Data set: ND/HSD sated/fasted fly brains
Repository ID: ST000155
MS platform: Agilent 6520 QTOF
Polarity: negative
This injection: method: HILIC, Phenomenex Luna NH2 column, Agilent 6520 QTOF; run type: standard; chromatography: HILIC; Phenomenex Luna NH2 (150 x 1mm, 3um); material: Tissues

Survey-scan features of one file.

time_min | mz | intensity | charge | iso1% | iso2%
19.32 | 253.914 | 1.5e3 | - | - | -
19.34 | 426.882 | 3.5e3 | 1 | 22 | 26
19.34 | 337.899 | 2.6e3 | - | - | -
19.35 | 518.851 | 1.5e3 | 1 | 47 | 36
19.37 | 352.859 | 2.5e3 | - | - | -
19.37 | 274.886 | 2.0e3 | 1 | 21 | -
19.39 | 287.953 | 2.7e3 | - | - | -
19.39 | 289.950 | 1.5e3 | - | - | -
19.39 | 210.922 | 1.4e3 | - | - | -
19.40 | 232.925 | 1.1e4 | - | - | -
19.40 | 336.899 | 1.0e4 | - | - | -
19.40 | 288.950 | 7.8e3 | - | - | -
19.40 | 366.927 | 6.2e3 | - | - | -
19.40 | 258.922 | 4.9e3 | - | - | -
19.40 | 444.907 | 3.1e3 | - | - | -
19.40 | 198.955 | 2.2e3 | - | - | -
19.40 | 233.925 | 2.0e3 | - | - | -
19.40 | 367.926 | 1.4e3 | - | - | -
19.42 | 286.913 | 2.4e3 | - | - | -
19.42 | 365.931 | 1.6e3 | - | - | -
19.45 | 208.935 | 2.2e3 | - | - | -
19.47 | 456.832 | 2.5e3 | 1 | 40 | -
19.47 | 414.873 | 2.0e3 | 1 | 39 | -
19.49 | 338.898 | 1.9e3 | - | - | -
19.50 | 396.865 | 7.2e3 | 1 | 36 | 25
19.50 | 474.842 | 6.6e3 | 1 | 38 | 30
19.50 | 534.809 | 2.7e3 | 1 | 51 | -
19.50 | 326.962 | 2.1e3 | - | - | -
19.52 | 822.103 | 3.5e3 | - | - | -
19.52 | 528.052 | 2.1e3 | - | - | -
19.52 | 473.846 | 1.8e3 | - | - | -
19.52 | 395.869 | 1.7e3 | - | - | -
19.52 | 412.826 | 1.7e3 | - | - | -
19.54 | 784.149 | 8.3e4 | 1 | 34 | 9
19.54 | 391.572 | 1.1e4 | 2 | 36 | -
19.54 | 806.127 | 7.2e3 | 1 | 33 | 10
19.55 | 291.084 | 9.5e3 | - | - | -
19.55 | 455.097 | 2.1e3 | 1 | 28 | -
19.55 | 255.088 | 2.0e3 | - | - | -
19.55 | 156.948 | 1.7e3 | - | - | -
19.59 | 517.028 | 6.2e3 | 1 | 14 | -
19.59 | 579.987 | 5.7e3 | 1 | 31 | -
19.60 | 502.010 | 1.3e4 | 1 | 24 | 14
19.60 | 424.033 | 7.7e3 | 1 | 20 | -
19.60 | 360.073 | 4.0e3 | - | - | -
19.60 | 595.005 | 3.1e3 | 1 | 17 | -
19.60 | 406.021 | 1.8e3 | - | - | -
19.60 | 561.976 | 1.7e3 | 1 | 44 | 28
19.62 | 346.056 | 6.4e4 | 1 | 14 | 2
19.62 | 361.074 | 3.3e4 | - | - | -
19.62 | 439.052 | 3.6e3 | - | - | -
19.62 | 368.037 | 2.6e3 | - | - | -
19.62 | 657.964 | 2.4e3 | 1 | 40 | 20
19.62 | 597.997 | 1.8e3 | 1 | 34 | -
19.64 | 112.938 | 1.5e3 | - | - | -
19.82 | 122.033 | 2.2e4 | 1 | 10 | -
19.82 | 187.001 | 6.0e3 | - | - | -
19.84 | 165.019 | 2.5e5 | 1 | 9 | 1
19.84 | 369.001 | 1.4e3 | - | - | -
19.85 | 353.027 | 2.3e3 | - | - | -
19.87 | 121.030 | 2.8e5 | - | - | -
19.87 | 77.041 | 1.8e4 | 1 | 9 | -
19.90 | 202.975 | 2.5e3 | - | - | -
20.07 | 386.033 | 3.4e3 | - | - | -
20.14 | 294.882 | 1.4e3 | - | - | -
20.15 | 157.123 | 1.6e3 | - | - | -
20.20 | 234.917 | 2.3e3 | - | - | -
20.25 | 414.870 | 1.4e3 | - | - | -
20.27 | 270.882 | 1.7e3 | - | - | -
20.35 | 428.838 | 1.9e3 | - | - | -
20.35 | 196.908 | 1.4e3 | - | - | -
20.37 | 194.908 | 1.0e4 | - | - | -
20.37 | 350.860 | 4.5e3 | 1 | 27 | -
20.37 | 116.962 | 2.3e3 | - | - | -
20.39 | 272.883 | 1.3e4 | - | - | -
20.39 | 195.906 | 2.1e3 | - | - | -
20.39 | 116.929 | 2.0e3 | - | - | -
20.39 | 370.871 | 1.5e3 | - | - | -
20.40 | 274.881 | 2.7e3 | - | - | -
20.40 | 273.883 | 2.6e3 | - | - | -
20.42 | 176.895 | 1.9e3 | - | - | -
20.54 | 210.916 | 2.0e3 | - | - | -
20.62 | 362.051 | 5.5e4 | 1 | 14 | 3
20.62 | 518.004 | 4.3e3 | 1 | 29 | 17
20.62 | 176.927 | 1.3e3 | - | - | -
20.64 | 440.027 | 6.0e3 | 1 | 23 | 7
20.64 | 384.032 | 3.8e3 | - | - | -
20.64 | 595.982 | 3.2e3 | 1 | 31 | 18
20.64 | 673.959 | 1.5e3 | - | - | -
20.65 | 400.006 | 1.9e3 | 1 | 17 | -
20.69 | 294.887 | 1.7e3 | - | - | -
20.70 | 473.847 | 1.6e3 | - | - | -
20.72 | 194.936 | 3.1e3 | - | - | -
20.72 | 312.897 | 1.6e3 | - | - | -
20.74 | 194.907 | 3.4e3 | - | - | -
20.74 | 257.925 | 1.4e3 | - | - | -
20.99 | 473.842 | 1.7e3 | - | - | -
21.02 | 192.904 | 1.8e3 | - | - | -
21.09 | 210.920 | 2.5e3 | - | - | -
21.12 | 194.932 | 2.4e3 | - | - | -
